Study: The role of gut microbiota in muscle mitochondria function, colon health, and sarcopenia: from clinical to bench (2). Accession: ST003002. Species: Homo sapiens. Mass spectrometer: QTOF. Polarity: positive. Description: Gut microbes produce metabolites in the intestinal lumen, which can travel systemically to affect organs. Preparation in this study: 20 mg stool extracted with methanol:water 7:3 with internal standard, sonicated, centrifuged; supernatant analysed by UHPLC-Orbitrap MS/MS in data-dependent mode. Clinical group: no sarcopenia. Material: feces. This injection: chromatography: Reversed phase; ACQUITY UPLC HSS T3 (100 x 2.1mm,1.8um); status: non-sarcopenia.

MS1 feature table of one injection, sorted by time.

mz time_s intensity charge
267.2 231 2.9e2 -
181.1 232 8.0e2 -
379.7 232 1.3e3 -
377.2 232 1.2e3 -
757.4 232 8.2e2 -
221.1 232 7.5e2 -
371.2 232 6.7e2 -
382.2 232 6.2e2 -
380.2 232 4.3e2 -
253.1 232 4.2e2 -
183.1 232 3.6e2 -
125.1 232 3.2e2 -
199.1 232 2.7e2 -
307.1 233 1.5e3 -
588.4 233 5.3e2 -
350.2 233 5.1e2 -
291.1 233 3.3e2 -
309.1 233 3.1e2 -
181.1 233 8.1e2 -
566.4 233 7.3e2 -
506.8 233 7.0e2 -
239.2 233 6.8e2 -
241.1 233 5.9e2 -
197.1 233 5.5e2 -
501.8 233 4.7e2 -
255.2 233 3.8e2 -
172.1 233 3.6e2 -
509.2 233 3.3e2 -
496.8 234 1.7e3 -
499.3 234 1.4e3 -
697.4 234 1.0e3 -
979.5 234 9.9e2 1
501.3 234 8.3e2 -
487.8 234 6.2e2 -
155.1 234 5.5e2 -
297.2 234 5.3e2 -
273.1 234 5.1e2 -
95.1 234 5.0e2 -
490.3 234 4.6e2 -
271.2 234 4.3e2 -
